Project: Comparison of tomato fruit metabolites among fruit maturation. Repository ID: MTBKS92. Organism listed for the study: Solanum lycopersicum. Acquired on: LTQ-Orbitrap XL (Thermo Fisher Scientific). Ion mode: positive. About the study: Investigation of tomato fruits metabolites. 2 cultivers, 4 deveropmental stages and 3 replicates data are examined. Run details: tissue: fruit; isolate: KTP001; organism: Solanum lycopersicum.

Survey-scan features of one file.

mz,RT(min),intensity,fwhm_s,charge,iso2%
327.075,46.39,5.0e4,31,-,-
297.242,46.42,4.2e4,36,-,-
478.316,46.42,3.5e4,23,1,-
327.089,46.45,4.8e4,12,-,-
540.947,46.45,3.6e4,13,-,-
235.184,46.49,9.1e4,23,-,-
578.339,46.49,3.1e4,19,-,-
818.914,46.49,3.0e4,29,-,-
450.285,46.52,1.2e5,33,1,-
327.081,46.55,4.1e4,17,-,-
280.263,46.58,6.5e4,15,-,-
101.060,46.65,4.7e4,446,-,-
199.153,46.65,4.2e4,17,-,-
578.207,46.71,3.7e4,8,-,-
199.180,46.81,6.3e4,125,-,-
199.156,46.81,5.5e4,21,-,-
578.063,46.81,3.3e4,10,-,-
123.080,46.84,1.3e5,2741,-,-
327.065,46.90,4.3e4,25,-,-
327.061,46.94,4.3e4,21,-,-
327.073,47.00,3.0e4,16,-,-
226.217,47.03,1.4e5,19,1,-
327.069,47.03,5.8e4,29,-,-
818.413,47.06,3.4e4,31,-,-
327.058,47.13,5.5e4,27,-,-
613.276,47.13,2.9e4,58,-,-
130.526,47.16,3.4e4,27,-,-
540.612,47.19,2.9e4,17,-,-
235.171,47.23,3.2e4,33,-,-
235.185,47.29,9.8e4,15,-,-
578.318,47.29,4.1e4,33,-,-
378.044,47.29,3.7e4,15,-,-
578.162,47.29,3.4e4,13,3,-
341.316,47.29,3.4e4,17,-,-
235.176,47.38,7.0e4,31,-,-
166.086,47.51,9.4e4,1391,-,-
235.176,47.51,6.2e4,40,-,-
578.152,47.55,4.9e4,10,-,-
578.183,47.55,3.6e4,19,-,-
199.161,47.61,6.5e4,21,-,-
350.305,47.61,3.6e4,32,-,-
578.232,47.64,3.7e4,17,-,-
578.368,47.71,3.2e4,17,-,-
327.055,47.74,5.0e4,29,-,-
578.301,47.77,3.8e4,21,-,-
235.176,47.83,6.0e4,11,-,-
199.180,47.86,6.6e4,23,-,-
237.149,47.89,3.1e4,26,-,-
341.316,47.92,5.4e4,19,-,-
327.045,47.92,5.2e4,24,-,-
578.332,47.96,3.3e4,51,-,-
226.217,48.02,3.6e4,15,-,-
279.232,48.02,3.1e4,30,-,-
199.163,48.08,7.0e4,21,-,-
199.180,48.11,6.2e4,40,-,-
578.150,48.11,4.0e4,31,-,-
111.020,48.15,3.0e4,15,-,-
534.937,48.18,3.0e4,32,-,-
327.042,48.31,5.3e4,15,-,-
496.340,48.34,6.1e4,19,1,-
110.060,48.34,3.0e4,21,-,-
578.257,48.43,3.2e4,11,-,-
578.284,48.46,2.9e4,21,-,-
578.187,48.46,2.9e4,51,-,-
235.175,48.50,4.7e4,48,-,-
578.128,48.50,3.4e4,47,-,-
578.161,48.50,3.0e4,38,-,-
578.201,48.53,3.2e4,53,-,-
578.006,48.53,3.0e4,17,-,-
235.185,48.56,1.1e5,15,-,-
235.176,48.56,7.2e4,17,-,-
327.048,48.56,5.0e4,23,-,-
199.163,48.59,6.9e4,19,-,-
578.041,48.62,2.9e4,11,-,-
577.987,48.65,3.5e4,11,-,-
327.059,48.75,4.3e4,27,-,-
577.915,48.78,3.5e4,15,-,-
578.058,48.78,3.5e4,33,-,-
578.012,48.78,3.1e4,27,-,-
235.185,48.84,5.4e4,23,-,-
199.168,48.88,6.0e4,15,-,-
199.180,48.88,4.9e4,56,-,-
578.084,48.88,3.6e4,43,-,-
327.062,48.94,3.9e4,21,-,-
327.070,48.97,4.9e4,10,-,-
199.164,49.10,5.4e4,37,-,-
540.612,49.10,3.1e4,17,-,-
578.205,49.13,4.3e4,14,-,-
578.166,49.20,3.6e4,12,-,-
578.193,49.20,3.0e4,27,-,-
818.914,49.26,5.0e4,16,-,-
327.047,49.30,4.4e4,21,-,-
577.877,49.30,2.9e4,21,-,-
199.165,49.33,6.7e4,27,-,-
578.071,49.33,3.4e4,12,-,-
332.331,49.39,4.6e4,17,-,-
578.125,49.39,3.4e4,21,-,-
327.067,49.62,4.6e4,8,-,-
578.280,49.65,3.5e4,13,-,-
578.193,49.65,3.2e4,15,-,-
327.051,49.71,5.1e4,8,-,-
578.109,49.84,3.4e4,23,-,-
296.258,49.87,4.8e4,25,-,-
578.120,49.87,2.9e4,13,-,-
327.042,49.90,5.0e4,23,-,-
130.526,49.90,3.6e4,29,-,-
199.169,49.94,6.2e4,10,-,-
578.071,49.94,4.0e4,13,-,-
578.059,50.00,3.0e4,15,-,-
235.185,50.03,9.7e4,37,1,-
235.175,50.03,8.9e4,10,-,-
235.176,50.03,8.1e4,21,-,-
269.247,50.03,5.3e4,29,1,-
327.046,50.03,5.0e4,21,-,-
378.044,50.03,4.5e4,12,-,-
327.051,50.03,4.2e4,12,-,-
376.048,50.03,2.9e4,31,-,-
295.227,50.03,2.9e4,21,-,-
578.199,50.10,2.9e4,29,-,-
327.070,50.16,4.3e4,11,-,-
578.126,50.16,3.8e4,21,-,-
578.083,50.16,3.1e4,10,-,-
577.885,50.19,4.5e4,17,-,-
113.964,50.22,6.2e4,559,-,-
327.063,50.22,5.7e4,11,-,-
578.211,50.22,3.0e4,15,-,-
199.170,50.29,7.0e4,23,-,-
199.171,50.45,6.1e4,29,-,-
327.053,50.45,4.6e4,8,-,-
194.081,50.48,1.6e5,2178,-,-
298.274,50.51,1.3e5,21,1,-
280.263,50.51,6.3e4,19,-,-
327.061,50.51,4.2e4,17,-,-
818.412,50.55,4.1e4,29,-,-
327.078,50.58,3.6e4,14,-,-
235.187,50.58,2.9e4,33,-,-
578.001,50.61,2.9e4,21,-,-
327.057,50.68,3.6e4,16,-,-
578.023,50.77,3.8e4,39,-,-
195.088,50.80,1.8e5,246,-,-
327.066,50.80,5.2e4,10,-,-
370.332,50.80,5.1e4,23,-,-
577.924,50.80,4.6e4,10,-,-
577.981,50.80,3.7e4,44,-,-
290.160,50.84,3.2e4,27,-,-
352.321,50.84,3.1e4,13,-,-
578.153,50.87,3.7e4,29,-,-
578.070,50.93,3.3e4,46,-,-
235.176,50.96,6.3e4,33,-,-
199.170,50.96,6.1e4,25,-,-
205.086,50.96,5.1e4,23,-,-
578.100,50.96,4.2e4,19,-,-
578.129,50.96,3.6e4,10,-,-
578.036,50.96,3.2e4,54,-,-
578.140,50.96,3.2e4,10,-,-
279.159,51.00,6.2e4,58,-,-
327.073,51.00,5.1e4,12,-,-
149.023,51.03,4.5e4,79,-,-
280.263,51.09,8.1e4,17,-,-
578.046,51.13,3.4e4,71,-,-
235.184,51.19,1.1e5,12,-,-
237.087,51.19,9.3e4,1744,-,-
372.347,51.19,3.6e4,17,-,-
327.064,51.19,3.1e4,19,-,-
327.046,51.22,3.5e4,25,-,-
389.112,51.25,1.1e5,21,1,-
297.082,51.25,6.5e4,19,1,-
257.138,51.29,3.2e4,188,-,-
327.055,51.32,5.3e4,14,-,-
534.937,51.38,3.0e4,25,-,-
327.058,51.42,3.0e4,15,-,-
578.168,51.42,2.9e4,8,-,-
605.249,51.45,3.1e4,41,-,-
578.179,51.55,3.1e4,13,-,-
235.174,51.58,5.8e4,12,-,-
578.242,51.58,3.6e4,15,-,-
158.003,51.61,2.1e5,542,-,-
327.075,51.61,5.3e4,15,-,-
578.124,51.61,2.9e4,47,-,-
235.176,51.64,5.7e4,59,-,-
199.168,51.70,6.4e4,33,-,-
578.002,51.74,4.0e4,13,-,-
578.092,51.74,3.2e4,21,-,-
145.050,51.93,1.9e5,757,-,-
199.169,51.93,5.9e4,11,-,-
235.187,51.93,4.7e4,11,-,-
540.946,51.99,3.4e4,7,-,-
577.978,52.05,3.2e4,15,-,-
607.265,52.08,1.6e5,1573,-,-
327.062,52.11,3.5e4,28,-,-
235.185,52.14,4.8e4,30,-,-
370.332,52.14,3.1e4,15,-,-
577.859,52.17,3.7e4,13,-,-
199.169,52.24,5.3e4,15,-,-
199.171,52.37,6.7e4,21,-,-
327.049,52.37,5.1e4,6,-,-
577.788,52.37,3.0e4,39,-,-
327.046,52.43,4.2e4,12,-,-
235.189,52.43,3.2e4,31,-,-
235.176,52.46,6.3e4,49,-,-
